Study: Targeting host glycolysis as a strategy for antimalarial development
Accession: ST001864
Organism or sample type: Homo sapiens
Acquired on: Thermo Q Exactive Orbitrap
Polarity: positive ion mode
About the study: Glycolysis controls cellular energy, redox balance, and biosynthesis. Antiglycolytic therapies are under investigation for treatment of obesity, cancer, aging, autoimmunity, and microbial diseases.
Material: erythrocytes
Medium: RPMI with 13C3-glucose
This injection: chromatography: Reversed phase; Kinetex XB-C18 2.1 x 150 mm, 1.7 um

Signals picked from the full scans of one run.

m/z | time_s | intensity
168.026 | 61 | 3.1e5
162.974 | 61 | 2.4e5
82.538 | 62 | 3.6e7
151.035 | 62 | 2.7e7
94.046 | 62 | 2.1e7
123.041 | 62 | 1.2e7
83.537 | 62 | 5.7e6
90.527 | 62 | 4.8e6
83.038 | 62 | 4.8e6
73.533 | 62 | 4.8e6
125.987 | 62 | 4.2e6
79.019 | 62 | 4.1e6
95.045 | 62 | 2.9e6
94.546 | 62 | 2.5e6
83.040 | 62 | 2.3e6
70.014 | 62 | 2.1e6
141.051 | 62 | 2.0e6
143.997 | 62 | 2.0e6
101.031 | 62 | 1.8e6
167.013 | 62 | 1.7e6
94.547 | 62 | 1.6e6
124.041 | 62 | 1.4e6
81.521 | 62 | 1.4e6
97.992 | 62 | 9.3e5
188.023 | 62 | 9.1e5
112.539 | 62 | 7.9e5
74.531 | 62 | 7.5e5
74.033 | 62 | 6.3e5
145.035 | 62 | 6.2e5
85.089 | 62 | 6.2e5
164.067 | 62 | 6.0e5
93.603 | 62 | 5.9e5
98.551 | 62 | 5.1e5
192.062 | 62 | 3.9e5
74.034 | 62 | 3.4e5
84.038 | 62 | 3.3e5
170.066 | 62 | 3.2e5
91.028 | 62 | 3.2e5
203.077 | 62 | 3.1e5
124.025 | 62 | 3.0e5
91.045 | 62 | 3.0e5
137.012 | 62 | 2.9e5
244.947 | 62 | 2.7e5
92.026 | 62 | 2.7e5
122.547 | 62 | 2.7e5
95.546 | 62 | 2.7e5
85.029 | 62 | 2.4e5
82.538 | 62 | 3.6e7
128.019 | 62 | 3.5e7
110.009 | 62 | 1.3e7
100.025 | 62 | 1.2e7
71.030 | 62 | 8.2e6
82.015 | 62 | 5.8e6
242.000 | 62 | 5.7e6
105.004 | 62 | 5.2e6
129.020 | 62 | 4.6e6
152.036 | 62 | 3.4e6
218.984 | 62 | 3.0e6
146.030 | 62 | 2.8e6
118.035 | 62 | 2.7e6
86.993 | 62 | 2.4e6
101.026 | 62 | 1.7e6
111.010 | 62 | 1.7e6
265.016 | 62 | 1.5e6
165.007 | 62 | 1.5e6
84.960 | 62 | 1.5e6
223.989 | 62 | 1.3e6
72.029 | 62 | 1.2e6
71.530 | 62 | 1.1e6
142.035 | 62 | 9.8e5
169.046 | 62 | 8.8e5
91.543 | 62 | 8.7e5
132.998 | 62 | 8.5e5
156.014 | 62 | 8.2e5
200.973 | 62 | 8.1e5
216.951 | 62 | 8.1e5
102.971 | 62 | 8.0e5
83.015 | 62 | 7.1e5
89.524 | 62 | 5.9e5
239.967 | 62 | 5.6e5
80.035 | 62 | 5.4e5
165.051 | 62 | 5.3e5
257.977 | 62 | 4.4e5
77.009 | 62 | 4.2e5
160.046 | 62 | 4.1e5
68.983 | 62 | 3.9e5
234.961 | 62 | 3.8e5
286.958 | 62 | 3.7e5
174.025 | 62 | 3.6e5
168.445 | 62 | 3.5e5
252.163 | 62 | 3.5e5
172.046 | 62 | 3.4e5
71.532 | 62 | 3.4e5
177.025 | 62 | 3.2e5
120.981 | 62 | 3.2e5
161.030 | 62 | 2.9e5
159.014 | 62 | 2.6e5
170.030 | 62 | 2.5e5
149.030 | 62 | 2.4e5
72.082 | 63 | 5.7e5
147.113 | 64 | 4.2e6
133.097 | 64 | 2.4e6
116.071 | 64 | 2.1e6
130.086 | 64 | 2.1e6
112.113 | 64 | 1.8e6
203.223 | 64 | 1.0e7
129.139 | 64 | 4.0e6
268.960 | 64 | 5.0e5
110.072 | 64 | 3.4e5
201.072 | 64 | 2.5e5
146.165 | 65 | 1.3e7
90.977 | 65 | 6.2e6
122.925 | 65 | 5.4e6
157.084 | 65 | 1.8e6
156.077 | 65 | 1.8e6
215.223 | 65 | 1.7e6
204.957 | 65 | 1.3e6
271.188 | 65 | 1.2e6
122.058 | 65 | 1.0e6
318.937 | 65 | 6.4e5
386.925 | 65 | 3.8e5
171.099 | 65 | 3.7e5
334.913 | 65 | 3.2e5
470.887 | 65 | 2.8e5
402.900 | 65 | 2.6e5
291.976 | 65 | 2.5e5
454.912 | 65 | 2.4e5
101.004 | 66 | 4.8e6
301.141 | 66 | 2.5e6
239.162 | 66 | 2.4e6
272.944 | 66 | 2.1e6
317.115 | 66 | 2.0e6
288.918 | 66 | 1.8e6
424.893 | 66 | 1.1e6
88.024 | 66 | 1.1e6
304.892 | 66 | 1.1e6
440.868 | 66 | 9.2e5
356.906 | 66 | 9.1e5
99.532 | 66 | 8.2e5
340.932 | 66 | 7.6e5
408.919 | 66 | 6.8e5
492.881 | 66 | 6.7e5
177.061 | 66 | 6.2e5
372.880 | 66 | 6.1e5
191.077 | 66 | 5.2e5
560.868 | 66 | 4.8e5
245.079 | 66 | 4.7e5
476.907 | 66 | 4.3e5
628.856 | 66 | 4.3e5
237.146 | 66 | 4.2e5
220.935 | 66 | 4.2e5
236.904 | 66 | 3.7e5
169.095 | 66 | 3.6e5
712.817 | 66 | 3.3e5
696.843 | 66 | 3.0e5
544.894 | 66 | 3.0e5
173.078 | 66 | 2.8e5
780.805 | 66 | 2.6e5
152.947 | 66 | 2.6e5
320.866 | 66 | 6.0e5
508.855 | 66 | 5.1e5
96.043 | 66 | 4.8e5
576.843 | 66 | 4.8e5
456.842 | 66 | 4.5e5
644.830 | 66 | 4.4e5
592.817 | 66 | 3.4e5
111.040 | 66 | 3.1e5
660.804 | 66 | 3.1e5
524.830 | 66 | 3.0e5
728.792 | 66 | 3.0e5
112.087 | 66 | 2.8e5
388.854 | 66 | 2.5e5
185.042 | 66 | 2.5e5
153.100 | 67 | 3.7e5
135.003 | 67 | 3.3e5
786.825 | 68 | 3.3e5
566.888 | 68 | 3.2e5
329.010 | 68 | 2.4e5
242.925 | 68 | 2.7e7
226.951 | 68 | 1.1e7
90.977 | 68 | 1.1e7
394.874 | 68 | 7.6e6
478.835 | 68 | 7.1e6
462.861 | 68 | 6.6e6
378.900 | 68 | 4.5e6
158.964 | 68 | 4.2e6
546.823 | 68 | 3.8e6
446.887 | 68 | 3.7e6
189.160 | 68 | 3.6e6
530.849 | 68 | 3.4e6
614.810 | 68 | 2.8e6
562.797 | 68 | 2.8e6
630.784 | 68 | 2.6e6
310.913 | 68 | 2.5e6
598.836 | 68 | 2.2e6
698.771 | 68 | 2.0e6
682.797 | 68 | 2.0e6
514.875 | 68 | 1.9e6
766.759 | 68 | 1.6e6
750.785 | 68 | 1.6e6
666.824 | 68 | 1.5e6
362.926 | 68 | 1.3e6
782.733 | 68 | 1.2e6
430.914 | 68 | 1.1e6
582.862 | 68 | 1.1e6
834.746 | 68 | 1.1e6
734.811 | 68 | 1.0e6
818.772 | 68 | 9.7e5
850.720 | 68 | 9.3e5
564.795 | 68 | 7.9e5
650.850 | 68 | 7.9e5
632.782 | 68 | 7.0e5
802.798 | 68 | 6.3e5
616.809 | 68 | 6.1e5
498.901 | 68 | 5.7e5
193.035 | 68 | 5.6e5
886.759 | 68 | 5.5e5
294.939 | 68 | 5.4e5
718.837 | 68 | 5.2e5
866.694 | 68 | 4.9e5
684.796 | 68 | 4.8e5
532.847 | 68 | 4.8e5
648.756 | 68 | 4.3e5
870.785 | 68 | 4.1e5
784.731 | 68 | 4.0e5
158.165 | 68 | 4.0e5
836.745 | 68 | 3.7e5
600.835 | 68 | 3.5e5
122.925 | 69 | 4.4e7
258.899 | 69 | 2.8e7
274.873 | 69 | 2.1e7
190.912 | 69 | 8.6e6
106.951 | 69 | 7.2e6
410.848 | 69 | 6.9e6
174.938 | 69 | 5.4e6
326.887 | 69 | 4.6e6
494.809 | 69 | 4.4e6
206.886 | 69 | 4.3e6
290.847 | 69 | 4.3e6
342.861 | 69 | 3.7e6
426.822 | 69 | 3.5e6
235.057 | 69 | 2.0e6
236.080 | 69 | 1.7e6
510.783 | 69 | 1.5e6
714.745 | 69 | 1.4e6
358.834 | 69 | 1.4e6
219.083 | 69 | 1.3e6
197.101 | 69 | 1.3e6
646.758 | 69 | 1.3e6
292.845 | 69 | 1.2e6
578.771 | 69 | 1.2e6
192.910 | 69 | 1.2e6
208.884 | 69 | 9.9e5
428.820 | 69 | 9.5e5
287.162 | 69 | 9.1e5
344.858 | 69 | 8.1e5
442.796 | 69 | 7.5e5
251.031 | 69 | 7.5e5
798.706 | 69 | 6.5e5
173.058 | 69 | 6.2e5
108.949 | 69 | 6.1e5
730.719 | 69 | 5.7e5
512.781 | 69 | 5.3e5
716.744 | 69 | 5.2e5
662.732 | 69 | 4.4e5
216.015 | 69 | 4.4e5
176.936 | 69 | 4.0e5
360.832 | 69 | 4.0e5
580.769 | 69 | 3.9e5
594.745 | 69 | 3.2e5
278.869 | 69 | 3.0e5
246.181 | 69 | 3.0e5
178.059 | 69 | 3.0e5
166.951 | 69 | 3.0e5
126.921 | 69 | 2.8e5
315.017 | 70 | 5.9e7
367.031 | 70 | 1.3e7
383.005 | 70 | 1.2e7
450.992 | 70 | 8.5e6
435.019 | 70 | 7.1e6
351.057 | 70 | 6.4e6
518.980 | 70 | 4.4e6
466.967 | 70 | 3.6e6
503.006 | 70 | 3.4e6
419.045 | 70 | 2.9e6
207.014 | 70 | 2.9e6
534.954 | 70 | 2.8e6
586.967 | 70 | 2.7e6
602.941 | 70 | 2.7e6
670.928 | 70 | 2.2e6
654.954 | 70 | 2.1e6
213.075 | 70 | 1.8e6
570.994 | 70 | 1.7e6
191.040 | 70 | 1.7e6
222.988 | 70 | 1.5e6
686.902 | 70 | 1.3e6
487.032 | 70 | 1.2e6
84.912 | 70 | 1.0e6
255.136 | 70 | 9.0e5
192.999 | 70 | 6.2e5
220.106 | 70 | 5.4e5
233.078 | 70 | 5.1e5
86.909 | 70 | 4.9e5
177.025 | 70 | 3.7e5
318.118 | 70 | 3.5e5
253.120 | 70 | 2.5e5
277.062 | 70 | 6.8e8
261.088 | 70 | 5.5e8
299.044 | 70 | 1.1e8
283.070 | 70 | 3.9e7
104.107 | 70 | 3.0e7
175.119 | 70 | 2.1e7
559.124 | 70 | 1.3e7
575.098 | 70 | 1.2e7
537.142 | 70 | 8.8e6
521.169 | 70 | 7.2e6
591.072 | 70 | 4.4e6
543.151 | 70 | 4.1e6
759.267 | 70 | 3.1e6
627.112 | 70 | 3.1e6
553.116 | 70 | 3.0e6
179.128 | 70 | 2.6e6
797.222 | 70 | 2.4e6
281.056 | 70 | 2.0e6
296.066 | 70 | 1.8e6
781.249 | 70 | 1.7e6
265.112 | 70 | 1.6e6
302.114 | 70 | 1.6e6
69.265 | 70 | 1.3e6
357.249 | 70 | 1.2e6
280.091 | 70 | 1.1e6
65.271 | 70 | 1.1e6
84.045 | 70 | 8.4e5
225.035 | 70 | 6.5e5
241.008 | 70 | 6.4e5
228.044 | 70 | 5.4e5
198.124 | 70 | 4.9e5
290.024 | 70 | 3.9e5
176.116 | 70 | 3.2e5
239.106 | 71 | 7.9e8
477.205 | 71 | 1.7e8
206.063 | 71 | 5.8e7
147.076 | 71 | 4.0e7
499.186 | 71 | 3.5e7
162.112 | 71 | 3.2e7
130.050 | 71 | 2.6e7
515.161 | 71 | 2.3e7
385.175 | 71 | 1.7e7
222.037 | 71 | 1.5e7
219.027 | 71 | 1.4e7
737.285 | 71 | 1.3e7
715.303 | 71 | 9.6e6
169.058 | 71 | 5.6e6
240.104 | 71 | 4.6e6
185.032 | 71 | 3.4e6
413.217 | 71 | 2.8e6
753.258 | 71 | 2.6e6
133.061 | 71 | 2.5e6
407.157 | 71 | 2.2e6
76.040 | 71 | 1.3e6
184.094 | 71 | 1.1e6
224.035 | 71 | 1.1e6
151.048 | 71 | 9.8e5
155.043 | 71 | 8.1e5
152.037 | 71 | 8.1e5
101.071 | 71 | 7.2e5
158.092 | 71 | 3.7e5
132.077 | 71 | 3.4e8
118.087 | 71 | 1.3e8
203.053 | 71 | 5.3e7
140.068 | 71 | 3.7e7
156.042 | 71 | 3.4e7
129.066 | 71 | 1.2e7
146.118 | 71 | 1.1e7
74.061 | 71 | 7.2e6
170.033 | 71 | 6.5e6
154.059 | 71 | 4.6e6
114.067 | 71 | 4.5e6
133.074 | 71 | 3.7e6
136.048 | 71 | 3.1e6
138.055 | 71 | 2.8e6
106.050 | 71 | 2.3e6
244.079 | 71 | 2.1e6
176.103 | 71 | 1.6e6
149.023 | 71 | 1.3e6
159.076 | 71 | 1.3e6
113.108 | 71 | 9.4e5
114.055 | 71 | 5.8e5
191.104 | 71 | 5.4e5
79.022 | 72 | 1.5e9
116.071 | 72 | 5.5e7
160.133 | 72 | 8.7e6
192.160 | 72 | 6.6e6
70.066 | 72 | 3.7e6
214.141 | 72 | 2.2e6
260.053 | 72 | 1.5e6
104.071 | 72 | 9.6e5
188.128 | 72 | 8.6e5
279.049 | 72 | 2.7e5
319.505 | 73 | 8.1e7
